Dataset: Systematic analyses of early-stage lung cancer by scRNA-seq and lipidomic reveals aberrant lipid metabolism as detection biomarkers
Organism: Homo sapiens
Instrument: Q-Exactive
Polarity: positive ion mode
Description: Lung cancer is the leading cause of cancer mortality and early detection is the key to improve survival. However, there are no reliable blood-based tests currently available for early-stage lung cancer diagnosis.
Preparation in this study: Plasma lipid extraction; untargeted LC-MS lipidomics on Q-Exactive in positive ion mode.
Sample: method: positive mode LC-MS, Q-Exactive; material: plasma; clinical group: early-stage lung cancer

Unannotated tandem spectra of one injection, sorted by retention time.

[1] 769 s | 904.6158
86.0971	233
104.1078	41
125.0000	117
184.0736	999
185.0773	44

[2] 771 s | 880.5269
86.0971	210
125.0001	112
146.9818	62
184.0736	999
185.0770	50

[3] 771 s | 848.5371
59.0612	40
60.0816	46
86.0971	254
125.0000	106
146.9818	67
184.0735	999
185.0771	91
198.0891	52
780.5562	50
848.5417	66

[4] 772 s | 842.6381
86.0971	176
125.0001	77
184.0736	999
784.5861	139
785.5894	54

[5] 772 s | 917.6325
86.0971	195
125.0002	102
184.0736	999
185.0774	50

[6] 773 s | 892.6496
86.0971	164
125.0001	100
184.0736	999
185.0771	47
834.6014	138
835.6028	53

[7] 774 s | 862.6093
86.0972	170
125.0002	109
184.0737	999
185.0774	80

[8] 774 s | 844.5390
86.0971	219
125.0001	105
184.0736	999
185.0774	42
786.6013	49

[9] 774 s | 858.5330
86.0971	216
125.0001	109
184.0736	999
185.0772	92
858.5439	63

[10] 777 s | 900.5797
67.0549	44
81.0705	47
86.0971	345
95.0860	45
124.9997	118
146.9820	327
184.0737	999
649.5175	233
773.5031	56
832.5826	405
833.5858	135

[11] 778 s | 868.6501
86.0971	156
125.0001	94
184.0736	999
810.6011	164
811.6047	60

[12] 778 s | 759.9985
86.0971	163
125.0001	82
184.0736	999

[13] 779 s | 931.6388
86.0971	189
125.0001	117
184.0737	999
185.0775	45
931.6407	54

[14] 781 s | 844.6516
86.0971	163
125.0002	81
184.0736	999
786.6013	141
787.6030	50

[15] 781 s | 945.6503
86.0971	177
125.0002	117
184.0736	999
945.6617	69

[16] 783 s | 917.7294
86.0971	177
125.0002	105
184.0737	999
786.6012	150
787.6068	52

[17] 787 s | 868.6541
86.0971	176
125.0001	91
184.0735	999
810.6002	153
811.6027	47

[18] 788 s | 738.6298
58.0659	41
74.0972	999
75.1005	140
184.0736	65
236.1494	227
474.3801	46
500.3946	75
738.6290	176

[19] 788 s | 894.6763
86.0971	172
125.0001	96
184.0736	999
836.6160	134
837.6176	67

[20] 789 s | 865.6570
86.0971	179
125.0002	103
184.0736	999
185.0774	70
202.1227	108

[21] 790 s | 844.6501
86.0971	135
125.0001	68
184.0736	999
786.6012	157
787.6050	51

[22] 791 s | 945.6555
86.0971	185
125.0001	109
184.0736	999
945.6643	61

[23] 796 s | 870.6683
86.0971	160
125.0001	82
184.0736	999
812.6169	169
813.6209	58

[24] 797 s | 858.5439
86.0971	214
125.0001	98
184.0736	999

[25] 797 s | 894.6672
86.0971	179
125.0002	95
184.0736	999
185.0774	48
836.6152	136
837.6179	45

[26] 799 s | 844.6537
86.0971	158
125.0001	89
184.0736	999
786.6011	137
787.6054	46

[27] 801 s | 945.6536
86.0971	178
125.0001	114
184.0736	999
945.6613	65

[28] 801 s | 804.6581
86.0971	149
125.0001	76
184.0736	999
185.0773	51
746.6074	122
747.6101	41

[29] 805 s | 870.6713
86.0971	175
125.0002	97
184.0736	999
185.0773	40
812.6169	130
813.6211	48

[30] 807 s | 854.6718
86.0971	151
125.0001	91
184.0736	999
796.6223	129
797.6260	48

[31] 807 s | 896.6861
86.0970	187
125.0001	100
184.0735	999
838.6329	117
839.6364	57

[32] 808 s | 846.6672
86.0971	143
125.0002	81
184.0736	999
788.6166	123

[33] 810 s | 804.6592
86.0971	212
125.0002	90
139.0155	48
184.0736	999
198.0893	150
746.6058	139

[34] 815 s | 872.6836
86.0971	164
125.0002	83
184.0736	999
185.0772	53
814.6323	123
815.6355	43

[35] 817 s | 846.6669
86.0971	152
125.0001	92
184.0735	999
788.6166	142
789.6199	54

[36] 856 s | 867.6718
86.0970	168
125.0001	104
184.0735	999

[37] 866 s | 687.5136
90.9773	181
91.0579	58
91.9289	41
619.5275	999
620.5311	291

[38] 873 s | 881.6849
86.0971	174
125.0002	105
184.0737	999
185.0772	48
881.6923	41

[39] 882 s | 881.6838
86.0971	168
125.0001	100
184.0735	999
881.6950	42

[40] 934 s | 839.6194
59.0612	999
95.0860	46
159.1171	47
184.0735	121
367.3364	108
368.3398	43
399.3623	57

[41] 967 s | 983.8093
84.9119	272
91.9290	45
102.1283	999
103.1316	149

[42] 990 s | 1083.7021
90.9772	999
158.9642	448
226.9516	767
879.7352	67

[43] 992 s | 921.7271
88.1127	999
89.1159	199
551.5032	42
853.7225	65
921.7308	537

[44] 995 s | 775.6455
59.0612	999
91.9319	103
184.0736	106
303.2299	53
399.3638	159
400.3661	99

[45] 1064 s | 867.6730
86.0972	225
88.1125	48
90.9771	108
104.1072	45
124.9999	111
184.0737	999
849.6567	152
850.6629	41
